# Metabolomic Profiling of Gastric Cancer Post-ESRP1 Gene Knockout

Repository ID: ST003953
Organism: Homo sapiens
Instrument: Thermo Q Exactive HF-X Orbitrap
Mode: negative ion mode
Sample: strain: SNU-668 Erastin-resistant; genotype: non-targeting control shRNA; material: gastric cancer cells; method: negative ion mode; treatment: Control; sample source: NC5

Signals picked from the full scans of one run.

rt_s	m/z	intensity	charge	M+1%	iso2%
197	148.0428	1.3e6	-	-	-
197	115.9196	1.3e6	-	-	-
197	419.0541	1.2e6	1	26	74
197	117.9276	6.3e5	-	-	-
197	281.9939	5.8e5	-	-	-
197	238.0031	3.6e5	-	-	-
197	259.9852	3.3e5	-	-	-
197	142.0500	1.2e6	-	-	-
197	122.8931	9.3e5	-	-	-
197	199.0295	6.6e5	-	-	-
197	280.9550	4.9e5	-	-	-
197	199.9739	4.2e5	-	-	-
197	124.8902	3.2e5	-	-	-
197	125.0154	3.1e5	-	-	-
197	303.9811	2.4e6	-	-	-
197	146.9650	1.8e6	-	-	-
197	226.0306	1.2e6	-	-	-
197	248.0127	5.3e5	-	-	-
197	117.0183	5.3e5	-	-	-
197	330.8975	4.1e5	-	-	-
197	525.0026	3.5e5	-	-	-
197	488.9660	3.4e5	-	-	-
198	302.9860	6.6e5	-	-	-
198	523.0050	4.4e5	-	-	-
198	129.0547	1.3e6	-	-	-
198	326.9032	1.1e6	-	-	-
198	136.8907	1.1e6	-	-	-
198	330.1667	6.5e5	-	-	-
198	361.8740	3.5e5	-	-	-
199	181.0499	1.4e6	1	12	-
199	261.0878	9.8e5	1	14	-
199	301.9840	3.3e6	-	-	-
199	279.0984	3.2e6	1	15	-
199	360.8709	2.6e6	-	-	-
199	358.8739	2.1e6	-	-	-
199	362.8679	1.3e6	-	-	-
199	346.1615	7.9e5	-	-	-
199	316.1510	6.9e5	-	-	-
199	305.9782	6.6e5	1	17	-
199	329.0029	4.4e5	-	-	-
199	89.0085	4.2e5	-	-	-
199	333.0912	3.9e5	-	-	-
199	301.0804	3.3e5	-	-	-
199	278.1143	8.1e5	1	17	-
199	359.1390	5.5e5	-	-	-
199	304.9833	4.1e5	-	-	-
199	371.9682	4.0e5	-	-	-
199	380.0000	3.0e5	-	-	-
199	364.8647	3.0e5	-	-	-
200	332.0587	2.0e6	1	11	40
200	291.9553	2.0e6	-	-	-
200	387.1880	6.9e5	-	-	-
200	342.0872	5.2e5	-	-	-
200	369.9712	4.8e5	-	-	-
200	320.9711	3.7e5	-	-	-
200	200.0383	3.1e5	-	-	-
200	158.0814	1.1e6	1	9	-
200	134.0462	6.5e5	-	-	-
200	495.1726	4.4e5	1	34	-
200	359.0773	3.0e5	-	-	-
200	96.9590	3.0e6	-	-	-
200	92.9269	2.1e6	-	-	-
200	393.1411	2.8e5	-	-	-
201	293.9525	2.0e6	1	19	43
201	112.9845	3.1e6	-	-	-
201	318.9740	4.1e5	-	-	-
201	292.9572	3.6e5	-	-	-
201	425.9931	2.9e5	-	-	-
202	259.1120	3.8e5	-	-	-
202	108.9009	3.2e5	-	-	-
202	374.1564	8.0e5	-	-	-
202	197.9792	3.6e5	-	-	-
203	80.9738	1.7e6	-	-	-
203	291.0986	4.2e5	-	-	-
203	213.8888	3.6e5	-	-	-
203	102.9557	1.4e6	-	-	-
203	128.8911	5.2e5	-	-	-
203	96.9590	3.0e6	-	-	-
203	110.9250	4.5e5	-	-	-
203	415.9641	2.9e5	-	-	-
203	192.9753	3.3e5	-	-	-
204	261.1374	2.0e6	1	14	38
204	288.1564	4.5e5	-	-	-
204	144.9225	4.3e5	-	-	-
204	271.1662	8.9e5	-	-	-
204	366.1302	5.0e5	-	-	-
204	78.9579	4.0e5	-	-	-
205	90.9861	7.3e5	-	-	-
205	91.0197	3.3e5	-	-	-
206	630.7526	2.9e5	-	-	-
206	229.1554	5.0e5	-	-	-
206	112.9848	3.2e6	-	-	-
206	297.0660	6.3e5	-	-	-
207	90.0266	8.2e5	-	-	-
207	398.2038	5.0e5	-	-	-
207	388.1722	9.5e5	1	19	-
207	96.9590	2.7e6	-	-	-
207	102.9557	1.7e6	-	-	-
208	267.0808	8.4e5	1	14	-
208	82.9708	8.2e5	-	-	-
208	92.9269	2.4e6	-	-	-
209	165.8365	1.3e6	-	-	-
209	410.1562	8.1e5	1	24	-
209	108.9009	4.7e5	-	-	-
209	167.8332	4.1e5	-	-	-
210	360.1773	4.1e5	-	-	-
210	89.0390	3.5e5	-	-	-
210	102.9557	1.7e6	-	-	-
210	414.1987	3.5e5	-	-	-
211	80.9738	2.0e6	-	-	-
211	350.1353	3.5e5	-	-	-
211	784.1490	1.1e6	1	35	-
211	259.1298	5.9e5	-	-	-
212	92.9269	2.5e6	-	-	-
212	129.0547	2.4e6	-	-	-
212	120.9538	9.3e5	-	-	-
213	220.0644	2.6e6	1	9	5
213	284.1614	4.7e5	-	-	-
213	221.8420	3.1e5	-	-	-
213	96.9590	2.8e6	-	-	-
213	92.9269	2.4e6	-	-	-
213	102.9557	1.8e6	-	-	-
213	174.9553	1.1e6	-	-	-
213	213.0221	3.8e5	-	-	-
213	89.0081	3.6e5	-	-	-
214	277.1225	5.8e5	-	-	-
214	313.0992	4.4e5	-	-	-
214	96.9685	1.6e6	-	-	-
215	80.9738	2.1e6	-	-	-
215	82.9708	9.7e5	-	-	-
215	96.9590	2.6e6	-	-	-
215	342.1666	4.7e5	-	-	-
215	255.8219	2.6e6	-	-	-
215	638.3508	2.9e5	-	-	-
216	89.0392	3.4e5	-	-	-
216	108.9008	4.6e5	-	-	-
216	96.9685	1.6e6	-	-	-
216	96.9590	2.5e6	-	-	-
216	141.9187	3.7e5	-	-	-
217	92.9269	2.8e6	-	-	-
217	91.0059	3.1e5	-	-	-
217	96.9590	2.5e6	-	-	-
218	129.0547	8.1e5	-	-	-
218	92.9270	2.5e6	-	-	-
218	80.9738	2.2e6	-	-	-
219	618.2076	9.2e5	1	37	-
219	90.9869	7.3e5	-	-	-
219	108.9008	5.3e5	-	-	-
219	102.9557	2.0e6	-	-	-
220	422.1562	4.1e5	-	-	-
220	293.1142	3.8e5	-	-	-
220	166.9235	3.1e5	-	-	-
220	178.0502	3.4e5	-	-	-
220	187.8729	7.4e5	-	-	-
220	89.0389	3.3e5	-	-	-
221	252.0875	1.6e6	1	14	-
221	92.9269	2.8e6	-	-	-
221	80.9738	2.4e6	-	-	-
221	401.2035	4.8e5	1	23	-
221	96.9590	2.6e6	-	-	-
221	356.1823	4.8e5	-	-	-
222	573.3246	3.3e5	-	-	-
222	225.8969	3.7e5	-	-	-
222	110.9250	1.3e6	-	-	-
223	96.9685	1.5e6	-	-	-
223	80.9738	2.2e6	-	-	-
223	172.0971	6.1e5	-	-	-
224	96.9590	3.3e6	-	-	-
224	217.8651	1.2e6	-	-	-
225	197.7557	3.0e5	-	-	-
225	810.8209	6.2e5	2	73	-
225	742.8235	3.7e5	-	-	-
226	96.9590	2.6e6	-	-	-
226	108.9009	5.8e5	-	-	-
226	190.9278	3.5e5	-	-	-
226	102.9557	2.1e6	-	-	-
226	197.9017	3.9e5	-	-	-
226	92.9269	3.0e6	-	-	-
227	745.3364	8.4e5	1	35	-
228	96.9590	2.5e6	-	-	-
228	80.9738	2.5e6	-	-	-
228	164.9265	7.7e5	-	-	-
229	92.9269	3.0e6	-	-	-
229	318.1091	1.3e6	1	20	-
229	342.1666	3.4e5	-	-	-
229	89.0390	3.1e5	-	-	-
229	96.9590	3.3e6	-	-	-
229	130.9826	1.5e6	-	-	-
229	389.1463	3.9e5	-	-	-
229	197.8591	3.1e5	-	-	-
229	120.9538	1.3e6	-	-	-
229	80.9737	2.4e6	-	-	-
229	82.9708	1.1e6	-	-	-
230	128.8915	2.2e6	-	-	-
230	92.9269	3.0e6	-	-	-
230	388.2005	3.5e5	-	-	-
230	197.7565	3.1e5	-	-	-
230	89.0076	3.1e5	-	-	-
231	90.9863	7.4e5	-	-	-
231	164.8386	3.3e5	-	-	-
